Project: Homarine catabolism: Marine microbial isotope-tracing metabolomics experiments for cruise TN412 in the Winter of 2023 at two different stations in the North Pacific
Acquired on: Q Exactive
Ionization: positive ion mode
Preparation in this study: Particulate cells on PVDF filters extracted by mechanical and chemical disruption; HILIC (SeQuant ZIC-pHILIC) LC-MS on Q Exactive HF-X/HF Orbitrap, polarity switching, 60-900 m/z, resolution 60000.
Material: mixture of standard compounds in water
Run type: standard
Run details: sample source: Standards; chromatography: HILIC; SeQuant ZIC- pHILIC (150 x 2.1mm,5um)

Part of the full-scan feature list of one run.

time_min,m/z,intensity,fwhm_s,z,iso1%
1.86,180.102,3.0e4,7,-,-
1.88,162.113,4.1e4,15,-,-
1.88,400.916,3.8e4,11,-,-
1.88,149.082,3.6e4,18,-,-
1.88,116.082,3.4e4,9,-,-
1.88,384.359,3.1e4,14,-,-
1.89,275.113,9.5e4,8,-,-
1.89,173.081,7.5e4,15,-,-
1.89,217.089,3.8e4,23,-,-
1.89,127.075,3.7e4,13,-,-
1.89,508.847,3.1e4,15,-,-
1.89,338.056,3.1e4,25,-,-
1.91,297.095,1.0e5,17,-,-
1.91,248.095,7.8e4,8,-,-
1.91,112.051,5.2e4,6,-,-
1.91,221.185,4.9e4,11,-,-
1.91,105.045,4.2e4,16,-,-
1.91,102.034,3.2e4,13,-,-
1.91,716.830,3.2e4,15,-,-
1.91,125.096,2.9e4,9,-,-
1.92,112.421,4.9e4,8,-,-
1.92,297.042,3.8e4,16,-,-
1.92,95.044,3.4e4,18,-,-
1.92,319.076,3.2e4,12,-,-
1.92,104.037,3.1e4,15,-,-
1.92,335.153,3.1e4,5,-,-
1.92,315.301,3.0e4,7,-,-
1.92,171.065,2.7e4,14,-,-
1.94,134.081,4.8e4,7,-,-
1.94,300.202,2.7e4,5,-,-
1.95,252.144,1.5e5,8,-,-
1.95,279.082,1.0e5,6,-,-
1.95,112.175,6.3e4,7,-,-
1.95,343.296,4.3e4,15,-,-
1.95,226.180,4.2e4,43,-,-
1.95,552.811,4.0e4,15,-,-
1.95,359.888,3.6e4,5,-,-
1.95,93.045,3.3e4,13,-,-
1.95,405.200,2.8e4,20,-,-
1.95,460.270,2.7e4,18,-,-
1.97,676.812,3.1e4,6,-,-
1.98,71.050,9.4e4,8,-,-
1.98,311.103,7.9e4,9,-,-
1.98,112.051,4.8e4,14,-,-
1.98,270.038,3.7e4,25,-,-
2.00,239.149,3.9e4,9,-,-
2.00,239.089,3.6e4,12,-,-
2.00,219.048,3.0e4,6,-,-
2.00,88.051,2.9e4,10,-,-
2.01,263.051,1.1e5,7,-,-
2.01,112.421,4.6e4,6,-,-
2.01,303.043,4.6e4,6,-,-
2.01,261.071,4.0e4,4,-,-
2.03,144.102,4.9e4,10,-,-
2.03,111.081,3.2e4,5,-,-
2.04,610.865,3.7e4,19,-,-
2.06,133.050,2.0e5,6,-,-
2.06,157.084,9.4e4,5,-,-
2.06,308.170,4.9e4,12,-,-
2.06,121.065,4.5e4,5,-,-
2.06,306.155,4.3e4,17,-,-
2.06,166.087,4.3e4,6,-,-
2.06,215.128,3.9e4,7,-,-
2.06,91.051,3.2e4,25,-,-
2.06,101.024,2.9e4,6,-,-
2.07,135.102,1.1e5,8,-,-
2.07,152.128,8.8e4,7,-,-
2.07,227.089,5.8e4,5,-,-
2.07,205.107,5.5e4,5,-,-
2.07,117.091,4.9e4,8,-,-
2.07,365.207,2.9e4,8,-,-
2.09,250.165,7.0e4,7,-,-
2.09,268.104,3.9e4,4,-,-
2.11,135.067,1.7e5,9,-,-
2.11,329.223,4.0e4,21,-,-
2.11,429.279,3.5e4,5,-,-
2.12,195.123,1.2e5,6,-,-
2.12,147.003,6.5e4,7,-,-
2.12,291.007,5.0e4,6,-,-
2.12,205.045,4.6e4,8,-,-
2.12,193.134,4.2e4,32,-,-
2.12,154.098,2.7e4,11,-,-
2.14,204.087,1.9e5,11,-,-
2.14,328.058,1.3e5,5,-,-
2.14,277.129,1.1e5,5,-,-
2.14,300.027,9.4e4,5,-,-
2.14,298.029,9.2e4,6,-,-
2.14,195.069,7.1e4,7,-,-
2.14,191.092,5.6e4,6,-,-
2.14,153.052,3.7e4,4,-,-
2.14,223.046,3.6e4,5,-,-
2.14,105.055,3.1e4,6,-,-
2.14,206.043,3.0e4,6,-,-
2.14,294.155,2.9e4,11,-,-
2.15,311.074,1.1e5,7,-,-
2.15,299.110,1.1e5,7,-,-
2.15,326.060,1.1e5,5,-,-
2.15,348.166,6.6e4,9,-,-
2.15,289.092,6.1e4,6,-,-
2.15,320.134,4.9e4,9,-,-
2.15,347.145,3.7e4,5,-,-
2.15,333.056,3.5e4,6,-,-
2.15,234.185,3.0e4,14,-,-
2.17,132.102,1.1e5,6,-,-
2.17,290.160,1.0e5,6,-,-
2.17,115.095,3.9e4,32,-,-
2.17,245.102,3.6e4,13,-,-
2.18,96.081,1.1e5,55,-,-
2.18,70.066,9.9e4,33,-,-
2.18,112.421,4.5e4,9,-,-
2.18,138.092,3.2e4,8,-,-
2.18,225.180,3.1e4,5,-,-
2.20,716.830,3.6e4,5,-,-
2.20,105.045,3.5e4,9,-,-
2.21,219.175,1.0e5,5,-,-
2.21,358.234,4.6e4,8,-,-
2.21,245.038,4.4e4,8,-,-
2.21,354.051,4.1e4,32,-,-
2.21,152.048,3.6e4,20,-,-
2.21,474.201,3.4e4,16,-,-
2.21,286.213,3.3e4,9,-,-
2.21,343.202,3.0e4,6,-,-
2.21,215.071,2.8e4,8,-,-
2.23,205.190,1.1e5,5,-,-
2.23,220.182,4.6e4,5,-,-
2.23,225.074,3.9e4,8,-,-
2.23,112.051,3.7e4,11,-,-
2.24,113.110,2.1e5,112,-,-
2.24,73.011,9.0e4,5,-,-
2.24,368.013,8.9e4,5,-,-
2.24,239.195,4.0e4,5,-,-
2.24,97.065,3.8e4,5,-,-
2.24,256.166,3.6e4,15,-,-
2.24,213.094,3.0e4,41,-,-
2.26,253.068,2.4e5,5,-,-
2.26,213.076,1.7e5,5,-,-
2.26,208.097,1.3e5,5,-,-
2.26,348.111,1.1e5,4,-,-
2.26,169.050,5.2e4,7,-,-
2.26,202.180,4.4e4,28,-,-
2.26,315.301,3.6e4,14,-,-
2.26,116.017,3.1e4,13,-,-
2.27,147.003,1.8e5,4,-,-
2.27,120.081,1.8e5,4,-,-
2.27,298.955,1.3e5,4,-,-
2.27,261.121,1.2e5,5,-,-
2.27,292.175,1.1e5,5,-,-
2.27,292.154,6.7e4,4,-,-
2.27,285.200,6.6e4,7,-,-
2.27,166.086,5.5e4,5,-,-
2.27,201.076,5.1e4,6,-,-
2.27,227.090,3.7e4,7,-,-
2.27,244.264,3.4e4,15,-,-
2.27,89.060,3.1e4,74,-,-
2.29,217.160,2.3e5,4,-,-
2.29,288.108,2.2e5,5,-,-
2.29,219.086,1.2e5,6,-,-
2.29,147.065,1.2e5,4,-,-
2.29,174.113,1.2e5,4,-,-
2.29,336.986,1.0e5,4,-,-
2.29,250.129,1.0e5,5,-,-
2.29,139.037,9.7e4,4,-,-
2.29,238.069,9.4e4,3,-,-
2.29,277.140,9.1e4,4,-,-
2.29,258.134,7.7e4,4,-,-
2.29,156.102,6.3e4,4,-,-
2.29,168.123,6.2e4,7,-,-
2.29,216.095,5.4e4,5,-,-
2.29,82.066,4.4e4,34,-,-
2.29,306.155,4.3e4,5,-,-
2.29,60.057,2.8e4,78,-,-
2.30,164.093,2.4e5,5,-,-
2.30,152.082,2.3e5,5,-,-
2.30,166.098,2.3e5,4,-,-
2.30,126.103,2.3e5,5,-,-
2.30,128.082,2.3e5,4,-,-
2.30,127.087,2.3e5,4,-,-
2.30,111.092,2.2e5,4,-,-
2.30,262.129,2.2e5,6,-,-
2.30,126.066,2.2e5,5,-,-
2.30,75.056,2.1e5,81,-,-
2.30,87.056,2.1e5,5,-,-
2.30,108.056,1.8e5,6,-,-
2.30,232.119,1.7e5,5,-,-
2.30,138.066,1.6e5,5,-,-
2.30,138.103,1.5e5,6,-,-
2.30,188.093,1.5e5,4,-,-
2.30,114.067,1.4e5,4,-,-
2.30,318.166,1.4e5,5,-,-
2.30,144.077,1.4e5,6,-,-
2.30,100.051,1.4e5,5,-,-
2.30,316.139,1.4e5,5,-,-
2.30,218.103,1.2e5,4,-,-
2.30,109.076,1.2e5,4,-,-
2.30,175.179,1.2e5,4,-,-
2.30,233.113,1.2e5,5,-,-
2.30,99.092,9.4e4,6,-,-
2.30,128.071,9.1e4,5,-,-
2.30,260.150,8.4e4,5,-,-
2.30,125.108,7.2e4,26,-,-
